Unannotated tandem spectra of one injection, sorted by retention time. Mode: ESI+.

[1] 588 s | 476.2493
200.237	999
155.070	987
433.207	763
434.211	215
173.081	199
217.107	191
201.241	176
98.985	158
389.187	136
111.046	93
85.077	47
156.076	38
129.056	36
435.218	28
83.087	23
83.050	22
90.978	20

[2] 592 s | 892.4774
103.076	999
147.102	209
89.060	112
147.047	70
225.043	68
95.016	60
133.086	56
104.079	53
91.058	43
299.062	40
87.045	40
270.316	36
285.014	30
167.055	28
195.053	25
309.284	24
447.356	24
359.035	24
227.025	22
117.092	20
237.083	20

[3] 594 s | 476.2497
200.237	999
155.070	802
433.206	663
201.241	219
217.108	207
173.081	198
434.210	140
389.187	99
111.046	83
98.985	76
156.075	29
130.160	26

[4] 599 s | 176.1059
135.079	999
176.106	645
134.071	558
82.053	383
95.061	283
136.086	168
94.053	162
161.082	112
108.069	103
93.045	100
122.071	86
136.074	84
120.056	80
137.082	66
153.090	64
83.061	61
110.072	60
149.082	58
109.077	49
148.087	42
97.077	41
108.056	41
96.069	41
107.061	37
81.045	37
150.102	36
137.095	36
160.087	32
86.024	21
109.040	21

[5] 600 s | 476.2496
200.237	999
155.070	618
433.207	506
201.244	202
434.209	162
173.081	148
217.108	124
111.046	101
389.187	92
156.076	34
130.161	28
116.144	27
85.077	26

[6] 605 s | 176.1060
135.079	999
176.106	655
134.071	591
82.053	423
95.061	278
94.053	183
136.086	156
161.082	120
108.069	112
93.045	102
120.056	83
136.074	73
122.071	69
153.090	69
137.082	62
83.061	56
110.072	52
149.082	51
109.077	46
97.077	43
108.056	40
148.087	39
96.069	36
107.061	35
150.103	34
137.095	33
81.045	32
160.086	28
109.040	24
83.056	23

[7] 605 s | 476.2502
200.237	999
155.072	690
433.207	539
201.241	202
173.081	169
217.110	139
434.212	133
111.044	116
389.189	78
156.076	61
116.145	27
130.161	26

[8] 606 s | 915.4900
103.076	999
147.102	192
89.060	123
147.047	87
95.016	70
281.247	69
91.058	67
133.088	63
225.046	57
104.079	57
299.062	51
87.045	44
167.058	41
359.028	34
117.091	33
195.051	31
447.348	30
285.009	26
309.279	25
145.070	23
189.097	22

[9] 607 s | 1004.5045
103.076	999
147.102	213
239.095	117
89.060	93
147.047	73
91.058	71
225.043	68
95.016	66
299.061	58
133.086	53
104.079	47
167.056	41
87.045	35
191.077	32
237.079	30
285.014	30
117.091	29
115.076	29
447.348	27
195.050	25
221.088	23
240.099	22
355.076	21

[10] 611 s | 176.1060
135.079	999
176.106	620
134.071	607
82.053	377
95.061	277
94.053	174
136.086	165
135.067	125
161.082	107
108.069	102
93.045	96
136.074	78
120.056	77
122.071	76
137.082	72
153.090	68
110.072	64
149.082	59
83.061	47
109.077	42
97.077	40
137.095	37
108.057	37
107.061	34
96.069	34
150.103	34
148.087	33
81.045	32
160.087	27
109.040	26
83.056	21
86.024	21

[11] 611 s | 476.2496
200.237	999
155.070	631
433.207	479
201.241	228
217.107	145
434.210	128
173.081	121
156.076	106
111.045	75
389.187	73
261.137	29
116.145	26
83.050	21
199.101	21
130.160	21

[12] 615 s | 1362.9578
103.076	999
1362.963	815
147.101	257
89.061	133
227.204	46
600.802	41
183.232	38
654.781	38
147.050	38
309.282	34
321.351	33
129.147	31
104.080	29

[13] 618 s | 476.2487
200.237	999
155.070	815
433.207	691
173.081	222
201.241	218
434.210	209
217.110	164
389.187	98
111.046	84
156.076	82
85.077	25
460.708	23

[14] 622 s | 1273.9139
1273.910	999
103.076	493
147.101	111
309.281	77
310.283	32
991.663	27
89.060	25
95.017	25
255.233	21
384.271	17
91.929	17
926.810	15
670.449	15
870.575	14
238.135	14
1009.227	14
635.005	14
444.935	14
91.059	12

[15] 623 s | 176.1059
135.079	999
176.106	651
134.071	546
82.053	372
95.061	259
94.053	168
136.086	138
161.082	101
108.069	101
93.045	88
120.056	77
136.074	70
153.090	62
122.072	61
137.082	51
149.082	49
110.072	49
83.061	48
148.087	39
97.077	39
109.077	39
96.069	39
107.061	33
108.057	32
81.045	31
137.095	31
150.103	27
160.087	24
109.040	23

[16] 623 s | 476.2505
200.237	999
155.070	713
433.206	559
201.241	244
173.081	215
434.208	163
217.110	122
389.186	114
111.046	97
156.076	79
83.051	39
200.211	28
116.145	24
98.986	23
85.077	23
130.160	22
324.141	22
129.056	20

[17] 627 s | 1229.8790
1229.883	999
103.076	356
147.101	74
309.279	37
104.079	28
133.086	18
311.288	17
87.045	17
147.048	15
947.637	13
310.285	12
948.635	12
95.017	11
299.061	10
973.983	10
361.787	10
225.044	10
534.149	10
515.075	10
718.257	9
91.059	9
89.061	9
311.147	8
168.204	8
115.886	8

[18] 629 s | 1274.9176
1274.913	999
103.076	952
147.102	196
89.061	54
95.017	40
415.044	40
299.066	40
1178.483	38
355.070	38
225.045	36
147.049	35
1045.678	33
667.368	30
94.037	30
76.082	28
309.279	28
104.080	27
399.016	26
331.085	26
123.926	24

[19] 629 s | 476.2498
200.237	999
155.070	781
433.207	749
434.210	218
173.083	211
201.244	201
217.107	154
389.187	109
111.045	76
156.076	42
91.923	35
129.056	27
130.160	25
85.077	24
279.172	22
113.002	21

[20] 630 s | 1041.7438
1041.742	999
103.076	807
147.102	151
89.060	84
95.016	64
147.047	48
133.088	48
104.080	41
225.046	39
87.045	38
91.059	38
255.236	36
269.251	28
299.066	24

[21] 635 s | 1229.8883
1229.885	999
103.076	508
147.103	82
309.285	70
89.061	63
310.285	26
299.064	24
87.045	22
947.638	19
147.093	17
489.931	17
616.145	16
283.267	16
381.239	16
148.883	15
269.988	15
296.272	14
260.170	14
85.015	12

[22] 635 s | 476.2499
200.237	999
155.070	769
433.207	598
201.241	231
173.083	207
217.107	138
434.209	131
389.183	123
156.075	77
111.045	51
83.051	42
217.091	27
130.160	25
127.076	23
85.077	22
220.017	20

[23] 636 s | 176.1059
135.079	999
176.106	655
134.071	550
82.053	362
95.061	241
136.086	165
94.053	155
135.067	130
161.082	106
93.045	89
108.069	89
136.074	88
120.056	74
122.071	73
153.090	67
110.072	66
137.082	65
149.082	63
109.077	50
83.061	49
97.076	44
108.056	40
148.087	40
107.061	39
150.102	37
137.095	35
81.045	34
96.069	34
160.087	33
109.040	26

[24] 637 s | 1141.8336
1141.830	999
103.076	359
147.103	66
89.061	36
147.049	29
859.591	28
309.281	23
95.017	15
310.286	12
104.080	11
299.069	10
311.289	9
87.045	9
225.046	8
91.059	8
533.914	8
227.048	7

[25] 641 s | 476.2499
200.237	999
155.070	924
433.207	775
173.081	258
201.241	253
434.211	207
217.110	195
111.046	130
389.188	80
156.075	64
382.209	25
130.160	25
90.978	24
113.061	23
127.076	23
98.985	22
233.885	20

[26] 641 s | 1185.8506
1185.856	999
103.076	357
147.104	82
903.607	32
89.061	23
147.049	21
147.093	20
309.284	19
133.088	18
310.286	17
91.058	17
167.057	15
104.080	15
914.015	14
1124.051	14
589.275	14
384.027	13
916.327	13
123.093	13

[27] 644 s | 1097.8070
1097.805	999
103.076	378
147.102	78
815.550	50
89.061	32
225.046	16
87.045	13
310.285	12
309.283	12
133.087	11
104.080	11
91.058	11
816.561	11
95.017	11
262.960	9
147.049	9
675.923	9
167.057	9
788.139	9
483.562	8
145.069	8
935.464	8
575.672	8

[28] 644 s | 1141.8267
1141.830	999
103.076	315
147.103	42
89.061	29
859.577	23
309.283	17
225.044	12
133.087	12
95.017	11
310.286	11
1103.050	11
87.045	10
1040.908	9
91.058	8
406.372	8
320.724	8
732.679	8

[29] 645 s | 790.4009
103.076	999
147.102	201
89.060	129
95.016	96
147.049	94
200.240	88
309.282	74
225.046	65
133.087	64
722.497	63
87.045	33
104.080	31
167.058	30
299.065	27
91.059	26
117.092	25
723.495	22
227.025	22
495.286	21
189.097	20

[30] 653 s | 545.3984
200.237	999
270.315	257
201.241	157
271.319	58

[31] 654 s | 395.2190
331.177	999
189.006	962
349.189	957
174.990	797
173.011	681
177.006	523
116.972	461
130.159	400
333.174	347
191.004	334
367.198	327
203.024	313
131.002	307
350.192	288
158.997	287
145.016	282
187.029	269
191.024	261
334.819	259
116.986	253
185.013	231
195.070	211
115.966	209
351.190	198
332.823	194
199.029	189
176.988	183
313.173	183
332.186	176
181.054	170
143.001	154
190.011	154
157.018	151
189.021	145
170.996	137
175.006	115

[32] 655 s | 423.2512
189.006	999
359.209	973
174.992	913
377.219	735
173.011	605
116.972	541
177.006	493
203.025	410
191.004	345
341.199	326
181.053	284
185.014	281
158.995	279
187.026	276
361.211	273
116.986	262
360.217	253
199.029	247
145.018	243
176.988	241
379.224	223
395.239	209
195.071	189
378.228	188
143.002	188
170.997	187
175.008	186
131.002	175
118.969	152
328.824	152
330.821	145
255.885	137
191.022	136
237.117	90
157.018	87
155.038	87

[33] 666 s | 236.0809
213.923	999
236.080	998
155.070	776
163.028	349
214.086	245
201.923	243
203.938	216
183.912	216
169.933	174
231.937	162
84.960	152
181.062	126
193.098	125
173.081	118
219.934	107
181.039	103
111.045	101
155.975	94
113.964	93
119.003	84
156.076	78
172.059	74
159.069	69
124.048	67
229.078	66
159.035	64
214.927	64
185.930	55
145.019	51
83.050	50
159.971	46
131.975	45
217.108	41
192.093	32
172.979	30
226.897	28

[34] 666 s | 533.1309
533.132	999
377.089	949
179.000	612
271.031	604
289.036	553
315.058	278
267.057	253
155.072	195
245.014	119
102.093	115
378.099	95
272.032	78
381.803	77
116.965	74
290.045	69
320.836	69
336.807	62
254.891	58
170.891	56
134.975	56
245.795	53

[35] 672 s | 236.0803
213.923	999
236.080	503
155.070	372
201.923	223
183.912	222
203.938	215
169.933	205
231.934	183
163.028	175
214.086	137
219.934	107
111.046	86
193.100	85
214.926	76
173.083	75
185.931	60
156.075	57
113.965	57
155.977	56
84.961	55
181.065	52
181.041	51
226.897	44
172.059	40
131.975	36
172.980	26
217.110	25
159.069	25
83.050	24
119.003	24
101.061	23
229.078	23
228.911	21
159.971	20

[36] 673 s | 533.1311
533.132	999
377.089	943
271.026	536
289.037	523
179.003	436
267.057	294
315.059	277
378.099	222
155.072	216
336.810	98
245.014	80
290.043	79
245.050	77
272.032	73
505.143	62
204.926	61
95.088	59
466.707	57
379.095	53
355.087	52
160.990	49
110.021	48
368.075	48
119.931	47
95.049	43

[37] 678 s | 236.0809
213.923	999
236.080	255
201.923	243
155.070	227
183.912	210
203.938	209
169.933	183
231.933	152
219.933	114
163.028	90
214.926	79
185.928	65
193.100	49
214.089	49
173.083	48
213.894	41
113.965	38
111.046	35
208.886	35
155.976	34
84.961	34
131.976	33
226.897	32
181.064	31
156.076	28
101.061	28
115.965	27
159.069	26
181.039	23

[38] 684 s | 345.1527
345.152	999
155.072	162
322.868	128
173.083	117
111.046	36
185.882	30
77.922	23

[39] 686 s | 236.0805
213.923	999
201.926	309
203.939	237
183.912	220
169.933	201
236.081	173
155.070	169
231.933	162
219.933	116
214.926	75
163.030	75
185.928	66
214.085	62
173.082	41
111.046	41
213.894	38
84.961	32
193.100	28
181.040	24
129.056	22
195.914	22
159.068	21

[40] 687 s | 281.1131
219.076	999
231.899	416
237.087	369
193.097	309
259.895	279
236.878	278
89.060	254
107.072	237
253.885	208
208.887	190
175.051	171
241.888	151
220.080	147
213.891	121
226.897	97
147.057	92
215.905	83
249.914	80
238.091	51
257.878	48
113.965	44
149.072	31
155.976	26
224.881	26
197.894	26
194.103	25
133.087	23
180.889	21
239.906	20
87.045	20

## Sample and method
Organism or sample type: Homo sapiens
Mass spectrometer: Q Exactive
Study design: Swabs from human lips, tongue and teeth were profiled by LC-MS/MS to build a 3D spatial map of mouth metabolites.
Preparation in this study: Swab extracts analysed by C18 reversed-phase UHPLC on a Q Exactive, positive polarity, data-dependent MS/MS.
Material: mouth swab
Method: C18 RP-UHPLC, Q Exactive, positive mode
Dataset: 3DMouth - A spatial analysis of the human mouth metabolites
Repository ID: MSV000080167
